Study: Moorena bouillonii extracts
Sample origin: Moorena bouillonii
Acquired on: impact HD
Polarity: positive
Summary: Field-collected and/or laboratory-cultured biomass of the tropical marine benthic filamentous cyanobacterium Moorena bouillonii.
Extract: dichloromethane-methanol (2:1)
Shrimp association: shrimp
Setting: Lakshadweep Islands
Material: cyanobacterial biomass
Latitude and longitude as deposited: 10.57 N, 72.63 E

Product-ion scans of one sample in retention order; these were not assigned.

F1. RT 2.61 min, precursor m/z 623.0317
289.9316 5
291.9268 4
331.9451 11
351.9508 6
353.9490 4
393.9647 19
395.9608 4
413.9715 13
415.9673 13
455.9841 16
457.9789 5
475.9901 19
477.9853 34
540.0042 86
541.0063 11
558.0148 29
623.0310 100

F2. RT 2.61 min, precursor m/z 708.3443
114.0643 36
142.0629 100
143.0659 9
164.0856 55
165.0888 6
192.0827 14
220.0802 16
248.1138 88
249.1179 14
276.1098 88
277.1129 17
305.1754 22
306.1786 6
320.1313 16
344.1385 13
374.2236 12
389.2006 81
390.2039 20
496.2765 12
579.3380 20
580.3013 9
597.3516 6

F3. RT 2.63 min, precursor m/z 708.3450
114.0642 29
142.0625 100
143.0654 11
164.0855 60
165.0891 7
192.0829 13
220.0810 13
248.1138 80
249.1174 13
276.1101 87
277.1132 17
305.1748 30
320.1329 17
326.1255 6
333.1733 8
344.1382 15
374.2248 8
389.2001 80
390.2032 21
496.2785 10
579.3405 14
580.2978 11

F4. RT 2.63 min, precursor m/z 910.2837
140.0829 33
158.0950 7
171.9851 8
189.9973 8
196.0246 13
200.1098 25
210.0410 100
211.0439 12
214.0362 22
228.0530 42
228.1430 7
229.0567 6
399.1519 33
452.0993 6
573.3072 10
587.2197 11
623.1951 13
625.1946 9
683.2162 6
850.2584 8
852.2570 8
910.2825 6

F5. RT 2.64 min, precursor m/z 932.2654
292.1417 4
352.1648 9
421.1341 23
422.1390 4
438.1077 26
439.1090 5
440.1035 8
481.1580 42
482.1625 11
567.0983 9
569.0959 5
573.3078 13
836.2646 25
837.2682 10
838.2661 11
872.2386 7
874.2391 5
896.2878 80
897.2905 36
898.2880 32
899.2886 14
932.2651 100

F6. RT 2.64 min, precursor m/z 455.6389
107.0575 6
140.0833 51
141.0862 6
150.0146 10
155.9886 15
158.0954 26
171.9851 19
174.0023 5
178.0123 17
189.9975 42
196.0239 50
197.0276 6
210.0405 59
211.0433 10
214.0360 100
215.0404 12
216.0371 5
228.0524 15
228.1441 7
270.1583 12
399.1523 32
400.1566 7

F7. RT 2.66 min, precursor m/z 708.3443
114.0642 31
142.0625 100
143.0651 11
164.0854 51
165.0897 5
192.0834 10
220.0799 14
248.1138 73
249.1170 11
276.1109 81
277.1129 13
305.1761 23
306.1781 5
320.1319 16
326.1275 7
344.1375 15
389.1994 72
390.2036 18
496.2783 8
579.3372 8
580.3010 10
664.3957 5

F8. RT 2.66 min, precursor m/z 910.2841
140.0833 32
158.0948 9
171.9853 6
189.9978 9
196.0244 12
200.1103 23
210.0408 100
211.0448 14
214.0359 28
228.0527 44
228.1434 7
399.1526 37
400.1560 8
452.1001 6
573.3062 15
587.2169 10
623.1966 11
625.1907 8
814.2845 7
850.2617 9
852.2582 8
910.2846 6

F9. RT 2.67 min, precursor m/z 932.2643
352.1668 6
421.1347 26
422.1463 6
438.1079 28
439.1103 5
440.1046 12
481.1581 46
482.1616 9
567.0999 13
573.3062 17
574.3111 6
836.2657 27
837.2649 11
838.2666 11
839.2646 4
872.2418 5
874.2451 6
896.2869 73
897.2921 29
898.2888 34
899.2858 16
932.2642 100

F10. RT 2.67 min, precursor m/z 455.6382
107.0589 5
140.0827 54
141.0864 7
150.0150 7
155.9882 18
158.0950 24
171.9853 29
174.0015 10
178.0121 19
189.9977 34
196.0241 68
198.0214 5
210.0409 63
211.0462 6
214.0361 100
215.0405 13
216.0341 7
228.0546 14
228.1424 9
270.1578 17
399.1506 33
400.1564 8

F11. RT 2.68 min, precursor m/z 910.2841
140.0831 33
158.0955 10
171.9861 7
178.0112 5
189.9980 9
196.0249 14
200.1098 22
210.0414 100
211.0441 12
214.0360 25
228.0529 49
228.1433 6
399.1524 33
400.1557 6
452.1026 5
573.3080 10
587.2175 10
623.1954 11
625.1929 8
814.2875 6
850.2615 9
852.2587 7

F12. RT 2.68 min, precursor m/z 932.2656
292.1418 5
352.1656 7
421.1339 26
422.1361 4
438.1072 32
440.1053 7
481.1575 41
482.1620 9
567.1031 11
569.0981 6
573.3100 11
574.3091 5
836.2679 26
837.2690 12
838.2665 12
839.2700 4
872.2415 7
896.2877 72
897.2926 31
898.2861 32
899.2912 11
932.2650 100

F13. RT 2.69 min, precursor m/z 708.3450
114.0641 41
142.0623 100
143.0659 10
164.0859 68
192.0834 12
248.1139 72
249.1174 15
276.1108 85
277.1133 16
305.1754 27
320.1306 13
326.1278 27
344.1379 37
345.1404 9
389.2000 90
390.2068 18
496.2751 14
579.3427 11
580.3026 12
593.3517 8
664.4011 13
665.3960 10

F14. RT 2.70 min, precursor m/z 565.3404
86.0644 3
135.0926 3
153.1049 100
154.1083 10
161.0354 6
183.0381 5
201.0522 6
224.1465 4
224.1845 7
238.2009 27
239.2042 9
252.1819 3
266.1987 50
267.2020 9
282.1139 6
331.1203 6
337.2703 4
354.1748 4
414.1770 3
431.1782 5
537.3419 3
565.3430 6

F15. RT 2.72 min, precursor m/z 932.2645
210.0410 5
292.1411 4
352.1646 7
421.1357 24
438.1068 19
440.1022 11
481.1559 43
482.1596 8
567.1022 8
569.0900 5
573.3087 9
836.2641 27
837.2709 11
838.2634 12
872.2458 6
874.2439 5
896.2883 89
897.2899 30
898.2857 37
899.2926 12
900.2886 4
932.2665 100

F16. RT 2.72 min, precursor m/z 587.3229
179.0435 2
238.2056 3
266.1985 5
287.1951 2
288.1870 2
348.1658 2
359.2586 11
361.2418 2
387.2509 2
388.2577 2
453.2613 2
458.3332 2
470.3258 2
475.9925 2
485.3419 15
486.3491 3
525.3246 3
543.3326 9
544.3284 5
558.0176 5
584.2827 3
587.3235 100

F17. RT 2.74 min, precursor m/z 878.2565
140.0831 84
171.9855 82
196.0238 95
200.1107 50
207.0160 21
214.0367 100
367.0342 56
385.0458 20
519.0170 25
555.1007 26
591.0784 54
592.0829 20
593.0774 42
594.1932 38
710.1987 29
748.1727 21
782.2543 35
808.1924 21
818.2331 54
819.2324 22
820.2338 31
878.2546 47

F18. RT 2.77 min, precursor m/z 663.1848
115.9915 25
121.0749 79
140.0286 33
157.0560 55
184.0234 72
197.0562 86
201.0507 78
215.0684 36
225.0523 58
243.0650 33
296.1309 28
399.1432 64
425.1251 93
427.1371 39
435.1240 44
437.1163 32
443.1371 100
463.1194 29
616.3943 29
627.2090 56
628.2073 26
663.1852 75

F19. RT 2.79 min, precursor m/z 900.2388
140.0821 3
196.0243 5
214.0361 6
399.1490 4
403.1234 3
424.0876 5
595.0922 4
760.2502 4
804.2393 73
805.2427 31
806.2393 32
807.2389 10
808.2348 4
840.2202 14
841.2183 7
842.2150 11
843.2159 5
864.2629 57
865.2642 26
866.2624 26
867.2638 10
900.2383 100

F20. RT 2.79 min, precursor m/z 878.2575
140.0827 100
171.9849 60
196.0240 92
200.1099 44
207.0158 30
214.0363 95
349.0223 25
367.0359 57
519.0206 18
521.0161 20
591.0793 58
592.0766 20
593.0753 40
594.1940 34
710.1970 24
746.1788 19
748.1760 22
782.2562 37
818.2362 38
819.2400 21
820.2338 32
878.2535 41

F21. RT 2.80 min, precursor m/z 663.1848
121.0750 75
140.0284 28
157.0562 25
184.0226 62
197.0556 70
201.0522 49
215.0656 24
225.0530 45
243.0653 30
399.1447 46
424.2265 21
425.1235 74
426.1252 22
427.1418 23
435.1212 50
443.1370 100
616.3935 49
617.3967 22
627.2115 47
628.2078 25
629.2050 27
663.1838 89

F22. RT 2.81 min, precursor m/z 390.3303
121.0383 100
122.0415 6
124.9966 2
136.0381 6
149.0008 11
164.0852 64
165.0895 8
290.2337 59
291.2336 6

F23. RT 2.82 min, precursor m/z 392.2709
121.0384 74
122.0441 4
124.9966 2
149.0006 11
164.0861 33
165.0871 3
290.2339 100
291.2364 15
360.2404 3
392.2693 31

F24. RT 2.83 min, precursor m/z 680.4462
131.0454 3
139.0122 6
156.1176 3
171.0407 6
224.1476 18
246.1323 3
253.0901 7
285.1192 31
286.1259 3
380.1971 9
381.1985 2
412.2240 25
413.2283 6
493.2862 5
525.3135 14
526.3132 5
607.2825 2
616.3972 4
649.1899 5
667.3101 3
678.4160 5
680.4473 100

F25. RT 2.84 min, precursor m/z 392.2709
121.0385 25
122.0417 3
124.9952 4
148.9995 4
164.0859 13
290.2336 100
291.2375 18
360.2422 3
392.2707 31

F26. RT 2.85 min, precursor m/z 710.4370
164.0863 2
248.1131 2
248.1493 5
276.1103 3
342.1927 6
374.2236 11
375.2283 3
392.2714 3
406.2508 8
533.2975 4
547.3102 4
548.3137 2
565.3256 8
566.3256 3
579.3407 25
580.3436 10
597.3499 6
598.3564 3
631.2464 2
707.4670 7
708.4639 2
710.4367 100

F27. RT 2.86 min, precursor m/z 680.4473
131.0449 3
139.0127 5
156.1161 3
171.0442 9
224.1489 16
246.1341 3
253.0901 10
285.1195 34
286.1218 6
290.2323 5
380.1964 11
381.2029 3
392.2710 5
412.2255 28
413.2285 7
493.2901 6
525.3110 19
526.3148 5
616.3944 6
649.1874 5
678.4095 5
680.4468 100

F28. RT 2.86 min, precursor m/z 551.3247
153.1049 100
154.1088 9
169.0215 3
203.0694 2
210.1688 5
238.1656 13
238.2006 33
239.2058 4
266.1981 42
267.2014 5
268.0968 4
288.1258 2
440.2540 3
525.3447 4

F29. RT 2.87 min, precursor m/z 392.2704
121.0385 34
124.9951 5
148.9991 4
164.0856 20
290.2334 100
291.2372 17
392.2697 30

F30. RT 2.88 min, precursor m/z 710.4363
224.1489 2
248.1156 2
248.1465 2
276.1115 2
342.1948 5
374.2219 13
389.1995 2
406.2501 8
466.2677 3
533.2957 5
545.2197 3
547.3146 5
565.3232 7
566.3282 3
579.3392 27
580.3442 10
597.3508 6
598.3591 3
631.2561 5
707.4663 8
708.4725 2
710.4370 100

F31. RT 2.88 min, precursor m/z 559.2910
153.1038 1
224.1865 1
246.1655 2
264.0994 1
292.1759 1
359.2215 2
363.1771 2
430.3015 2
431.3024 1
457.3118 2
458.3117 1
515.3011 34
516.3034 11
517.3024 4
559.2913 100

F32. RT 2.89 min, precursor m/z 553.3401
153.1048 100
154.1085 12
203.0670 2
210.1684 4
238.1650 14
238.2016 33
239.1687 3
239.2063 5
266.1981 42
267.2008 7
440.2515 4
525.3447 6
553.3442 6

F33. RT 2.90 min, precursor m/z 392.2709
121.0381 55
122.0416 5
124.9954 2
149.0007 10
163.1275 2
164.0854 20
290.2339 100
291.2382 15
360.2401 2
392.2710 29

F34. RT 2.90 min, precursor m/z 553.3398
153.1048 100
154.1084 11
169.0210 3
203.0661 2
210.1674 5
238.1651 17
238.2013 33
239.1681 3
239.2065 5
266.1982 41
267.2000 7
268.0990 3
288.1248 2
440.2506 3
525.3438 4
551.3276 2
553.3420 6

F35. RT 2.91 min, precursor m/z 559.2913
100.0841 2
146.0950 1
153.1052 2
214.1644 1
224.1834 1
246.1715 1
254.2014 1
264.1005 1
292.1758 2
305.2103 1
308.0926 1
359.2271 1
363.1758 2
429.1633 1
430.3019 2
457.3118 2
515.2999 38
516.3020 14
517.2998 4
518.2986 1
559.2916 100

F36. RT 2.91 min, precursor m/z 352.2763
70.0312 4
83.0535 5
95.0546 3
97.0705 3
98.0305 100
99.0342 7
105.0414 3
107.0568 4
109.0734 6
111.0524 3
111.0896 5
116.0437 95
117.0462 6
121.0746 4
122.0762 3
123.0904 4
163.1250 5
166.1009 6
177.1438 3
184.1155 12
231.1242 2
352.2738 4

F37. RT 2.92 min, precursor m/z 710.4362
248.1121 3
248.1479 4
276.1133 3
342.1968 4
374.2246 11
389.1984 3
406.2493 7
466.2681 2
495.3013 2
533.2979 3
545.2157 6
547.3116 5
565.3230 8
566.3246 3
579.3415 25
580.3422 7
581.3520 3
597.3537 7
631.2511 5
632.2597 2
707.4689 4
710.4371 100

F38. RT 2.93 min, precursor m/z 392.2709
93.0394 2
121.0382 17
124.9948 4
149.0002 6
164.0858 7
290.2332 100
291.2361 16
292.2377 2
360.2413 2
392.2708 34

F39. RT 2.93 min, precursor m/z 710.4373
248.1140 6
248.1503 3
276.1112 3
342.1945 6
343.1419 3
374.2257 11
375.2287 3
392.2699 3
406.2517 8
495.3011 5
533.2966 3
545.2206 5
547.3135 4
565.3254 8
566.3237 4
579.3387 29
580.3452 10
597.3486 5
598.3564 3
631.2557 7
707.4690 4
710.4360 100

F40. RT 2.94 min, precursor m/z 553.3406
100.0845 3
153.1049 100
154.1089 11
169.0213 2
203.0674 3
210.1687 5
214.1640 2
238.1644 14
238.2010 30
239.1657 3
239.2034 5
266.1979 44
267.2007 6
268.0984 2
288.1260 2
440.2528 4
525.3473 5
526.3419 3
551.3232 3
553.3397 6

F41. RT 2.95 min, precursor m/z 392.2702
83.0522 2
121.0381 3
124.9955 3
149.0000 9
164.0887 4
290.2339 100
291.2361 12
360.2489 3
392.2699 38

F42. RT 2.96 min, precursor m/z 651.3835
224.1488 12
246.1330 4
253.0531 4
265.0901 2
269.0872 2
279.1071 3
297.1185 7
377.2355 3
379.1658 14
380.1653 4
390.1812 2
392.2672 2
411.1938 40
412.1957 9
506.2738 6
507.2774 2
538.2970 12
539.2998 2
619.3565 8
620.3618 2
648.3841 2
651.3839 100

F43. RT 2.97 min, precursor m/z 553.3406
100.0822 3
153.1050 100
154.1087 9
169.0215 3
203.0652 2
210.1679 6
214.1629 3
238.1649 17
238.2018 30
239.2050 5
242.1594 3
266.1981 45
267.2011 9
288.1269 3
440.2549 4
525.3452 5
551.3264 2
553.3425 5

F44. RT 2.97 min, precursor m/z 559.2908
100.0831 5
146.0936 1
153.1056 1
154.1112 1
205.1417 4
214.1630 5
224.1841 1
242.1598 4
246.1700 2
264.1040 2
292.1776 1
359.2165 2
363.1716 3
430.2975 3
433.1476 1
446.2828 2
457.3141 4
515.2998 39
516.3019 12
517.2985 5
557.3227 2
559.2906 100

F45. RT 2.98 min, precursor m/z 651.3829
224.1490 16
225.1506 2
246.1331 4
253.0565 3
265.0906 5
269.0872 3
279.1044 2
297.1196 8
355.2559 2
377.2323 2
379.1653 17
380.1641 4
411.1939 44
412.1968 8
506.2684 7
507.2774 2
538.2985 11
539.3013 3
619.3549 10
620.3615 4
648.3842 2
651.3828 100

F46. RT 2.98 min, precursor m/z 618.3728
112.0099 6
156.0799 30
238.1283 16
264.1812 4
289.9325 6
310.1889 28
311.1909 4
331.9447 6
351.9496 7
381.2289 68
382.2316 19
393.9646 15
413.9700 9
415.9662 11
455.9825 16
457.9778 6
475.9922 17
477.9842 30
540.0036 86
541.0041 6
558.0157 28
618.3722 100

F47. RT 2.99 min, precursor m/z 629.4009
100.0822 2
152.0485 3
182.0994 3
196.1515 3
210.0947 2
224.1484 100
225.1515 14
337.2015 2
608.2552 2
626.2753 4

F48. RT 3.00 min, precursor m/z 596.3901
72.0470 2
83.0179 4
156.0794 64
157.0831 7
210.1322 4
224.1114 9
224.1470 10
238.1289 100
239.1327 14
242.1965 9
243.2025 2
256.1408 6
270.1947 2
327.1833 12
328.1824 2

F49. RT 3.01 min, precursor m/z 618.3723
112.0087 6
156.0797 38
238.1284 24
264.1816 4
289.9312 6
310.1891 28
311.1907 5
331.9439 9
351.9515 8
381.2291 77
382.2321 18
393.9643 20
413.9723 14
415.9671 12
455.9821 18
457.9787 5
475.9891 20
477.9855 36
540.0039 95
541.0073 6
558.0153 32
618.3722 100

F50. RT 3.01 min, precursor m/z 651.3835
196.1498 2
224.1488 14
246.1318 3
253.0542 5
264.1431 2
265.0914 4
269.0906 3
279.1069 2
297.1195 5
377.2390 2
379.1655 14
380.1657 3
396.1935 2
411.1916 42
412.1979 8
506.2732 7
538.2975 12
539.2969 2
619.3558 9
620.3578 3
648.3832 4
651.3835 100

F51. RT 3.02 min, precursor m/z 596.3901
156.0796 73
157.0842 5
224.1108 10
224.1484 12
227.1828 4
238.1282 100
239.1323 19
240.1345 3
242.1966 10
256.1396 6
327.1807 12
328.1846 3

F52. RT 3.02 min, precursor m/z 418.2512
114.1017 15
153.0300 21
179.0490 18
194.1687 13
207.0443 16
220.0780 41
291.1805 30
292.1802 17
324.2473 22
331.2037 15
334.1722 15
346.2305 24
347.2328 17
351.2072 13
392.2354 54
393.2347 13
416.2795 21
418.2530 100

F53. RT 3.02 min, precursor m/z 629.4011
152.0488 3
196.1501 2
224.1483 100
225.1515 17
337.2052 2
380.1610 2
515.3139 2
548.2362 2
608.2533 2
626.2692 6
627.2721 3

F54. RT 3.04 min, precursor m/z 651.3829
224.1481 14
225.1516 2
246.1340 2
253.0537 3
264.1429 2
265.0907 4
269.0858 4
279.1107 3
297.1196 7
379.1646 14
380.1699 4
411.1940 43
412.1950 9
506.2740 8
507.2768 3
538.2954 13
539.2982 3
619.3572 9
620.3594 4
648.3820 3
649.3892 2
651.3837 100

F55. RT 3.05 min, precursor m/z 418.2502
114.1001 24
127.0099 38
155.0444 35
164.0840 18
171.0410 27
207.0442 20
220.0803 56
268.2578 27
293.1239 26
324.2417 21
346.2230 28
392.2327 51
416.2723 53
416.3301 21
418.2531 100

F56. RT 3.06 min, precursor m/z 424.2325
88.0450 4
102.0628 5
120.0754 17
320.2487 16
321.2527 3
334.2650 6
356.2267 100
357.2308 25
358.2245 27
359.2265 4
370.2435 31
371.2459 7
372.2406 10
388.2544 7
392.2046 10
393.2066 3
394.2032 6
406.2213 4
408.2171 2
424.2307 4

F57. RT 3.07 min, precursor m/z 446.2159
374.2592 66
375.2633 12
394.1892 3
410.2368 100
411.2401 19
412.2357 33
413.2382 3

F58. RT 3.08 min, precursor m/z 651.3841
224.1471 13
225.1507 5
246.1324 5
253.0534 10
264.1473 4
265.0915 7
269.0875 8
279.1130 9
297.1198 10
379.1642 14
380.1669 9
411.1927 47
412.1999 8
490.3173 4
506.2654 10
538.2927 16
539.2981 4
619.3553 11
620.3611 7
648.3761 5
649.3823 8
651.3838 100

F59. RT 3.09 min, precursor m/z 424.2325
88.0443 4
102.0627 4
120.0753 16
320.2487 15
321.2509 3
334.2644 5
356.2270 100
357.2299 23
358.2247 28
359.2282 3
370.2429 33
371.2465 8
372.2403 9
388.2546 7
392.2054 9
393.2072 2
394.2029 6
406.2229 3
408.2191 3
424.2321 4

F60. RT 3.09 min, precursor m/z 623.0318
289.9304 5
290.9158 4
331.9443 9
351.9510 7
393.9637 16
413.9715 12
415.9674 10
455.9840 15
457.9795 5
475.9895 16
477.9865 33
478.9855 4
540.0040 80
541.0049 8
558.0149 28
623.0318 100

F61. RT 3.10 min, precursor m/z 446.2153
374.2592 74
375.2621 17
394.1924 3
410.2367 100
411.2404 20
412.2349 34
413.2372 4

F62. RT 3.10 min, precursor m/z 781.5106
164.9000 2
224.1458 1
384.2417 1
410.2362 4
412.2354 2
525.3759 1
533.0438 1
585.4004 3
586.3937 1
587.3703 3
599.4128 2
615.4084 13
616.4099 6
655.4318 1
657.4213 1
699.4302 2
749.4782 2
750.4877 2
763.4929 11
764.5047 6
779.5018 1
781.5099 100

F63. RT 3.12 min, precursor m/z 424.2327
88.0444 6
102.0626 4
120.0754 16
142.0628 2
320.2493 15
321.2513 3
334.2659 4
356.2271 100
357.2303 23
358.2252 27
359.2285 4
370.2433 33
371.2480 8
372.2411 10
388.2539 5
390.2498 2
392.2046 9
393.2079 2
394.2025 8
406.2216 4
408.2192 2
424.2319 4
